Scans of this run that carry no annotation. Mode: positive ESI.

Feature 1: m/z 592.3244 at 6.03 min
Product m/z;norm. int.
180.1024;309
195.0181;24
214.1459;26
259.1544;30
273.1618;87
299.1404;55
300.1413;26
301.0864;26
301.1157;46
301.1573;999
302.1604;172
303.1725;366
304.1795;81
337.2690;42
343.1706;173
344.1845;26
466.2360;85
467.2576;30
470.3179;23
589.3124;31
590.3105;40
592.3264;38

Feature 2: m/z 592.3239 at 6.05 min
Product m/z;norm. int.
124.0765;80
166.0834;25
180.1036;407
181.1062;83
197.9763;29
210.1207;26
219.1790;35
225.1423;22
238.0273;22
238.1274;43
241.1366;38
243.1524;25
255.1206;22
273.1647;46
288.9298;22
299.1409;177
300.1487;37
301.1158;67
301.1578;999
302.1647;210
303.1709;484
305.1806;28
334.2090;24
337.2778;25
343.1184;26
343.1671;189
343.3708;22
344.1740;61
394.1788;23
401.1739;26
421.2309;46
466.2342;183
467.2375;61
589.2997;30
590.3051;37
592.3311;140

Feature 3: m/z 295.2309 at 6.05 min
Product m/z;norm. int.
81.0321;99
83.0480;53
84.9582;43
85.1034;33
90.9755;49
91.0517;59
93.0705;103
95.0453;57
95.0858;73
97.1007;36
109.1048;47
119.0856;38
123.1144;39
133.1042;60
135.1165;47
147.0813;47
147.1165;101
149.1329;135
151.1112;394
163.1542;37
165.1286;81
171.1187;46
187.1447;33
189.2193;34
199.1504;34
204.1121;39
231.1814;33
231.2155;96
249.2254;71
259.2025;64
267.0265;33
273.1419;34
277.2188;999
278.2247;281
279.2332;47
295.2297;87

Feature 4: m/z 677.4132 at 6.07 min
Product m/z;norm. int.
93.0128;65
133.0893;48
184.0800;75
197.0294;85
299.1367;55
300.0708;90
315.1647;43
337.1118;113
365.1485;75
367.3659;50
378.9514;55
393.1568;53
395.2451;43
405.2722;43
434.2379;55
451.9841;55
463.2237;60
491.0727;45
493.1484;90
496.0258;48
520.5431;73
538.5082;43
539.4871;50
539.5291;93
555.8918;43
573.3666;55
578.1336;58
579.1022;60
585.3936;45
607.0335;75
617.1967;50
631.3950;135
636.3498;48
674.4615;80
675.4277;80
677.4109;999

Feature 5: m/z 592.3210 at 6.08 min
Product m/z;norm. int.
124.0793;41
125.0746;36
180.1025;336
210.1639;25
211.1251;25
213.1422;23
216.1290;23
229.1369;25
271.1148;25
271.1508;27
273.1611;53
286.1284;21
299.1427;104
300.1422;41
301.0953;22
301.1570;999
302.1603;222
303.1369;31
303.1728;430
304.1738;88
343.1660;185
344.1650;33
406.2225;28
466.2322;59
590.3522;21

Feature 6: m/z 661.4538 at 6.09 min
Product m/z;norm. int.
120.9832;74
121.0837;69
193.9585;51
201.1178;43
209.0274;74
221.0855;77
224.1032;43
229.1527;64
233.1022;41
241.0426;72
258.9098;61
293.1584;64
301.1414;49
317.1489;54
335.2683;59
337.1132;64
341.2978;64
351.1592;46
366.2753;41
411.2394;54
432.1280;72
450.0359;69
455.3029;51
456.8551;61
485.2947;54
492.9709;46
497.5531;69
524.5157;72
544.4645;77
551.1854;41
592.8222;51
593.4129;54
595.0264;46
619.4255;56
642.4801;49
661.4604;999

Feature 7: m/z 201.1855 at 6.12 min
Product m/z;norm. int.
80.9413;80
85.1008;112
89.0587;262
101.0597;97
103.0744;139
107.0730;82
109.1050;94
113.0574;65
117.0875;300
131.0923;103
145.0991;59
153.9606;85
156.9837;56
159.9683;71
163.1460;324
177.1058;88
179.0831;85
179.1075;236
188.1096;94
190.0506;53
195.0289;50
201.1892;999

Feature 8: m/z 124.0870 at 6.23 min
Product m/z;norm. int.
123.0938;62
124.0113;47
124.0340;76
124.0568;32
124.0874;999

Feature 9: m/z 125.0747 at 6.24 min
Product m/z;norm. int.
102.9559;954
107.0600;999

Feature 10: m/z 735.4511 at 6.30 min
Product m/z;norm. int.
87.0380;59
90.0618;71
132.9863;44
175.0003;38
181.1201;48
184.0736;232
185.0758;54
189.1257;59
285.2382;59
330.1274;32
375.2589;46
377.1980;44
401.2101;54
422.2823;42
432.2592;54
436.9799;32
437.2587;42
438.2867;36
441.2592;40
465.8557;38
496.3772;44
547.3414;34
552.9557;34
594.1158;57
596.8942;48
604.8288;34
607.1573;42
618.8519;46
644.4527;75
651.0430;46
689.4285;65
697.4536;52
711.0294;40
732.5490;61
733.2344;48
735.4545;999

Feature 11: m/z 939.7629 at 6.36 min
Product m/z;norm. int.
321.2141;105
323.2558;22
339.2214;361
340.2248;46
345.2372;132
357.2350;345
358.2334;78
361.2247;27
373.7409;21
375.1903;34
375.2465;279
376.2470;65
377.2450;22
629.3484;21
639.4899;999
640.4981;471
641.4001;20
641.5013;131
643.4805;22
645.5283;21

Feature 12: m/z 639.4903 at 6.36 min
Product m/z;norm. int.
173.9914;34
175.0523;34
193.0466;53
247.0032;34
263.1729;36
265.2292;53
283.1100;43
295.1566;43
321.2137;119
334.7711;37
337.0313;46
337.1098;124
337.2882;61
338.3748;58
339.1877;117
339.2240;999
340.2288;196
343.2235;54
344.0281;34
345.2336;82
355.1916;46
357.2335;905
358.2321;184
359.2490;90
372.8626;36
373.2140;44
375.2435;437
376.2227;77
376.2479;106
376.3699;36
416.1998;44
563.3072;70
579.3405;39
588.3882;36
624.8817;44
639.4939;745

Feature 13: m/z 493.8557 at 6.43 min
Product m/z;norm. int.
81.0284;185
110.0713;268
116.0696;222
117.0936;555
124.9990;509
147.0107;176
170.9922;222
171.0983;250
177.1024;166
178.0129;204
179.0045;194
184.0714;897
198.0527;194
215.1457;342
219.0827;176
225.0697;213
233.1706;268
247.1509;222
276.1618;305
288.9271;222
291.2228;333
313.1848;296
325.2607;204
326.7586;259
336.1917;166
338.1040;204
345.2412;194
353.3044;999
408.2597;194
417.1807;204
431.2091;176
448.2978;250
456.3350;481
469.2455;250
484.3637;278
491.3357;370

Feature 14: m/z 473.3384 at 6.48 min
Product m/z;norm. int.
97.0192;568
113.1254;613
115.0729;999
117.0896;522
147.0241;500
152.9957;522
164.0694;431
165.0134;409
168.0649;431
176.1378;500
183.0270;363
188.1055;613
201.1254;477
216.0961;477
282.2758;636
285.1653;522
286.7973;431
307.3084;727
342.2976;386
346.2500;795
363.1559;363
397.3197;477
400.3509;727
411.1635;681
411.8327;727
414.9949;431
429.0151;772
430.1844;477

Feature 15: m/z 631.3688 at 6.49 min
Product m/z;norm. int.
80.9475;40
90.9945;41
155.0646;41
189.0431;27
203.0509;60
205.0531;45
224.0666;47
230.2035;33
241.0764;29
266.0225;37
297.1563;29
301.2259;30
335.9765;40
407.2697;48
428.2624;33
433.0542;38
437.0255;33
451.3029;84
452.2878;38
452.3183;38
453.3131;36
468.1382;32
469.1066;30
469.3110;251
470.0480;34
470.2955;29
471.3242;32
493.1657;36
541.1891;37
568.2529;30
584.2067;29
609.0663;37
628.3646;34
629.3090;37
629.4858;33
631.3677;999

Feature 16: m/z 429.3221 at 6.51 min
Product m/z;norm. int.
79.0553;59
81.0709;64
85.1007;59
95.0829;54
97.0280;411
97.1034;74
100.0773;72
102.0701;89
117.0532;69
124.0747;72
125.0816;77
127.0445;146
135.1176;46
145.0521;105
151.1448;46
165.0905;51
165.1690;49
207.0350;59
249.1455;54
267.2712;421
268.2666;130
269.2755;54
328.2702;72
343.2308;189
361.2484;56
363.2898;138
371.1601;49
371.2016;72
372.1829;59
375.1708;69
395.1264;69
407.0651;66
426.3622;64
427.2329;59
427.4281;61
429.3175;999

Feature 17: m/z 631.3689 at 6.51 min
Product m/z;norm. int.
127.0378;114
177.0093;68
211.0420;75
213.1158;59
258.0273;62
258.1557;72
287.1391;59
303.1561;55
313.2676;75
317.0616;88
336.1807;81
337.0711;127
337.1157;55
353.1503;55
373.2176;257
387.3289;65
389.2095;62
402.9854;59
414.9821;55
421.2095;81
429.2357;59
451.3014;374
452.3109;75
469.2226;55
469.2687;72
469.3195;264
470.3175;59
479.3412;81
527.0410;59
534.2321;59
542.4478;55
544.3407;75
570.2721;98
586.2380;75
623.9464;68
631.3667;999

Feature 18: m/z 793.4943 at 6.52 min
Product m/z;norm. int.
87.0430;114
133.0864;133
142.0271;66
142.0742;101
169.0856;120
184.0723;107
188.9314;85
226.1291;70
279.9791;98
309.0460;66
318.8889;66
343.2263;89
363.9053;66
382.2309;66
413.8729;66
482.2686;82
536.5508;89
538.5154;126
562.0826;79
567.2285;76
591.3757;107
605.9933;92
606.4353;76
644.0939;66
668.9512;89
703.9197;60
711.5215;60
733.9210;85
744.8513;60
747.4861;351
748.1210;66
773.5875;79
789.5097;133
790.5456;142
791.6166;101
793.4985;999

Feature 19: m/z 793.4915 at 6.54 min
Product m/z;norm. int.
87.0446;55
165.0893;55
168.0369;53
174.1465;58
184.0699;118
203.1260;65
204.1166;51
232.0657;44
234.1801;81
260.0692;51
275.0552;67
302.1141;49
331.9415;51
355.2729;62
421.1567;46
424.2961;51
509.2072;46
536.5421;46
538.4730;79
628.2132;53
689.4388;49
690.3992;67
690.4951;76
691.4495;51
694.3140;51
699.2269;76
715.0233;53
728.4739;46
747.4542;49
747.4946;206
776.8996;53
789.4622;88
789.5385;139
790.5582;65
790.5934;72
793.4974;999

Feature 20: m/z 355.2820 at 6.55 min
Product m/z;norm. int.
87.0607;55
93.0347;41
95.0189;43
97.0945;41
111.0823;33
148.0855;43
184.0734;34
216.1803;48
226.9526;31
280.1178;33
288.0560;41
291.8537;40
294.0889;38
296.1522;31
300.9687;43
303.1721;36
315.1096;41
330.9291;40
331.3012;74
332.3103;50
339.3528;31
353.2349;58
355.2869;999

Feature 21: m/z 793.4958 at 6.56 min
Product m/z;norm. int.
111.8573;113
139.0669;72
157.1248;87
184.0714;107
197.1124;67
198.0946;96
233.9655;55
260.9547;64
318.8942;55
322.9297;55
326.3159;55
337.0970;72
337.9342;55
338.0970;101
338.9348;55
355.2733;214
399.3079;58
402.9317;55
449.1970;58
457.0642;64
460.1405;61
494.2486;55
495.2417;61
495.2953;55
502.9276;55
510.1119;61
538.5211;72
609.2986;61
655.2917;70
684.5704;81
687.2762;78
689.4548;133
710.9828;81
747.5328;61
789.5273;153
793.4954;999

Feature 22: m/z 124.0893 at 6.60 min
Product m/z;norm. int.
83.0594;54
124.0868;999

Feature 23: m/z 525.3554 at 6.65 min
Product m/z;norm. int.
81.0243;72
90.9760;87
99.0797;87
106.0435;87
117.0859;93
139.9963;90
157.1002;69
158.0840;66
175.0297;129
184.0810;161
186.1303;93
195.1166;69
211.1100;75
244.1630;96
291.2146;69
327.1717;90
333.2397;69
334.9281;96
337.2679;60
341.3064;165
342.3080;159
352.1836;72
383.3032;75
420.2636;84
421.2775;111
445.2840;69
455.8814;63
471.3437;147
491.1947;81
493.2839;69
503.3287;108
508.2946;72
509.3449;69
509.4019;126
522.3538;66
525.3558;999

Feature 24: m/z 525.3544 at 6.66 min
Product m/z;norm. int.
81.0312;78
88.0392;78
89.0597;76
104.1036;81
106.0510;59
117.0954;104
133.0857;76
155.0126;67
159.0306;76
166.1145;70
167.0444;78
168.0488;95
176.1371;62
177.1174;92
184.0795;64
215.1478;260
226.1035;62
242.2909;90
295.2308;67
327.1978;78
332.2113;59
341.2716;62
341.3080;246
342.3178;73
345.0390;59
411.9110;87
421.2920;131
427.8116;92
462.1736;62
482.9650;64
501.2374;76
505.2698;73
509.3083;64
522.3458;207
523.3774;76
525.3528;999

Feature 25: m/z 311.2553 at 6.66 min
Product m/z;norm. int.
83.0834;605
121.0877;999
125.0782;636
126.0351;908
160.9644;878
173.9918;605
181.0876;878
193.0840;848
209.1054;666
234.1753;666
237.1121;726
244.0055;757
293.1703;515
308.9666;575
309.1266;575
309.2125;726

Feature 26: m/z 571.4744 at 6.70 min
Product m/z;norm. int.
89.0595;547
133.0762;119
133.0920;333
135.1163;125
147.0569;149
164.0180;285
177.1097;321
178.1138;161
184.0609;161
187.0692;125
222.9153;166
251.1256;125
266.7173;190
297.1244;125
299.0655;119
313.2692;363
317.0723;143
327.2167;166
350.9569;149
371.2259;999
372.2348;131
393.2017;137
412.2729;155
445.2961;184
466.2152;125
483.2660;125
515.9706;137
519.8147;143
524.1006;166
532.3701;291
553.4315;262
554.4327;137
568.9557;137
569.2917;161
569.5809;137
571.4785;446

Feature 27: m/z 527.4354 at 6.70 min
Product m/z;norm. int.
89.0591;264
101.0574;105
106.0474;71
110.8797;108
120.9667;91
133.0864;613
149.0457;95
175.1467;122
178.1006;78
191.0082;119
215.1815;81
225.1036;71
260.0616;169
283.1726;81
306.0082;95
309.1860;95
327.1238;71
327.1548;91
327.2047;999
328.2078;237
334.7854;88
341.3075;454
347.2301;95
352.0380;112
354.3109;210
421.2863;132
423.2901;139
444.9993;75
448.2620;98
509.4018;193
510.4166;163
525.0061;122
525.3107;119
525.3690;146
525.8372;301
527.4342;108

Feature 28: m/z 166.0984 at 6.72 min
Product m/z;norm. int.
97.0742;73
107.0587;52
108.0060;55
108.9898;70
109.1001;90
124.0866;786
125.0710;55
138.0595;61
143.9938;64
148.0862;61
149.0961;55
162.0078;61
166.0997;999

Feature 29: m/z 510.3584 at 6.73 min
Product m/z;norm. int.
85.0996;45
87.0451;59
104.1057;85
107.0857;61
109.1012;89
111.0082;47
128.9501;43
133.0895;77
135.1110;61
137.1346;85
142.0268;999
147.1179;148
161.1269;158
163.1496;93
164.1542;57
179.1292;55
179.1837;45
194.9985;43
198.9896;51
206.2038;59
257.2303;83
276.7578;83
283.1765;47
289.1808;49
327.2044;107
328.2134;49
337.2715;75
367.3333;45
369.3534;490
370.3639;178
373.1720;49
453.1660;63
462.2285;85
507.0331;55
508.3060;55
508.3488;49

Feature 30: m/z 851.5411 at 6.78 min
Product m/z;norm. int.
80.9487;65
131.0530;82
133.1030;84
172.9423;62
186.0663;93
211.0381;76
237.1119;65
256.9004;68
262.1222;73
279.2193;70
317.1814;87
357.1986;84
393.2037;76
441.0347;62
481.1713;84
493.2513;76
495.1190;59
497.2918;56
552.5489;73
567.5490;70
571.5566;70
582.8536;90
583.9843;101
591.3238;98
608.9904;68
670.3113;56
705.2607;59
769.2210;76
774.2503;135
805.5291;144
806.5424;59
807.5385;65
847.5861;138
848.5260;76
849.6094;70
851.5375;999

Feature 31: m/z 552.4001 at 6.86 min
Product m/z;norm. int.
77.0601;386
81.0321;207
95.0876;254
99.0811;217
117.0961;735
123.1165;236
151.0201;179
175.1349;339
176.1384;198
186.1255;990
191.0584;273
215.1462;999
220.0343;207
233.1756;396
239.0160;207
243.2885;198
273.1855;217
277.1120;424
301.0309;207
339.1084;189
341.3001;236
350.1710;198
352.9858;217
374.2646;198
389.2679;320
391.2633;198
433.1934;339
446.5115;273
449.3264;226
462.3598;283
471.2818;207
487.3411;179
503.4333;236
535.3412;189
549.2018;273

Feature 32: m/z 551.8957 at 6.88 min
Product m/z;norm. int.
90.9765;457
99.0712;372
117.0951;508
124.9371;542
157.1038;440
185.9033;288
186.1240;999
186.8587;356
187.0055;322
187.1180;288
205.0775;356
208.8954;813
244.1686;491
254.1388;322
258.8968;474
263.2437;440
294.1835;406
303.1799;305
307.2851;322
314.2677;322
331.0732;305
337.2706;322
343.0475;356
360.9818;322
376.9235;288
416.9779;711
428.3858;356
431.2679;406
518.2609;271
532.4271;288
543.3821;711
543.8817;847
544.3741;322

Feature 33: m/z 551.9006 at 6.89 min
Product m/z;norm. int.
81.0305;369
85.0271;353
117.0943;999
131.0026;369
137.1313;353
169.0452;538
170.0308;277
175.1366;599
178.1185;384
184.0749;323
186.1155;415
215.1497;538
222.9159;277
226.9464;323
231.1696;292
233.1684;277
235.1373;384
246.1456;446
271.9340;384
277.1077;507
310.1356;323
314.9989;277
323.2724;415
331.2265;615
337.1681;292
363.4304;292
369.0507;292
369.3370;369
398.3073;476
401.2891;353
447.3112;307
486.3516;338
504.2726;384
549.2966;338
549.3857;599
550.2897;400

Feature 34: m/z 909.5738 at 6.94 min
Product m/z;norm. int.
104.1097;61
198.0941;80
211.1358;64
226.1172;72
237.2240;102
237.9566;58
287.1169;66
295.2073;53
302.0296;58
340.8761;50
357.2307;58
425.2427;86
440.2129;80
462.0327;64
467.0270;61
519.2634;50
523.2465;89
532.8657;58
536.9382;66
567.3173;77
568.8741;50
581.3640;58
589.3673;58
595.1887;69
617.0288;89
662.2393;75
676.8381;61
736.4868;58
794.0078;72
837.6415;53
842.4974;69
863.5700;177
864.5713;97
905.6176;149
905.6741;89
909.5815;999

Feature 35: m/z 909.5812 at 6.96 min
Product m/z;norm. int.
80.9367;36
87.0431;40
186.0739;51
203.0552;49
204.0584;45
235.9667;89
255.9414;62
256.9959;62
261.1718;36
276.0772;57
283.0241;38
350.1367;38
355.2514;45
414.8516;40
415.0325;45
416.2397;40
419.1934;49
517.9585;45
519.2533;72
532.8237;49
562.5366;47
648.6180;53
731.0494;49
764.4490;47
774.7297;47
791.3403;38
823.0565;38
852.5443;53
863.5961;45
864.5585;55
864.6013;51
905.6566;76
906.5684;38
906.6335;157
907.6516;38
909.5795;999

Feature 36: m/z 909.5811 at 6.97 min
Product m/z;norm. int.
87.0442;200
194.9873;58
209.1189;36
255.1211;47
256.1237;36
367.9648;36
381.0435;60
384.8589;40
408.2020;34
438.2122;32
441.3265;47
453.0947;32
459.1232;49
488.2749;34
509.8538;43
531.3380;43
565.1827;38
575.8561;32
598.5162;51
608.0183;38
617.8710;98
636.8062;41
647.3501;34
649.3985;34
717.4559;36
806.5477;34
823.5213;41
843.4858;38
856.4509;43
863.5617;64
863.6424;47
893.5870;43
896.1365;66
905.6304;177
907.9799;49
909.5776;999

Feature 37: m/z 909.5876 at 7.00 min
Product m/z;norm. int.
87.0417;159
138.0342;115
159.0820;64
206.0981;81
226.9516;61
281.0518;132
315.1878;78
331.0000;64
338.9684;61
361.1697;75
420.2859;75
438.3044;75
512.3663;75
519.2816;78
519.3442;64
524.1345;75
565.0538;71
582.3201;71
633.7333;71
663.4678;68
666.7854;75
707.5519;125
737.5063;68
816.9482;75
841.5064;78
849.0300;102
852.9500;75
863.0702;68
864.5237;64
864.8282;81
865.6130;98
888.1051;71
888.6064;64
889.5018;64
905.6241;342
909.5787;999

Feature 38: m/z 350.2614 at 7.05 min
Product m/z;norm. int.
81.0694;192
83.0848;131
85.1015;607
86.1063;177
122.9837;215
149.0789;246
167.0258;392
221.2179;207
223.0485;284
231.1561;215
233.0222;138
239.2112;177
239.2439;207
240.2440;161
257.2080;146
276.2599;177
292.1593;177
309.2401;161
313.2756;999
314.2040;246
314.2823;592
331.2161;377
331.2832;246
332.2174;315
332.2932;423
348.1552;169
348.6947;200
350.2608;999

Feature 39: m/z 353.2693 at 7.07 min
Product m/z;norm. int.
86.0980;29
121.0971;23
127.1074;18
131.0912;25
137.0357;18
158.9683;20
181.0805;17
184.0720;18
191.1587;29
200.0940;27
209.0831;20
209.1287;31
211.1517;18
214.0867;34
223.0255;23
226.9537;24
265.1531;33
287.2002;20
295.1180;38
314.2939;17
317.1984;18
319.2633;25
330.7281;25
331.3049;49
332.3112;26
338.3482;39
351.1804;18
351.2303;122
353.2693;999

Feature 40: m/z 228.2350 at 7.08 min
Product m/z;norm. int.
83.0668;106
90.9736;187
111.1180;58
121.0307;55
193.1515;84
228.2362;999

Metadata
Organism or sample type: Homo sapiens
Acquired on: impact
Clinical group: healthy
Method: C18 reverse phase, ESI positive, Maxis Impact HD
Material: feces
Time: day 24
Extract: ethanol-water (9:1)
Title: Malawi Legume Study
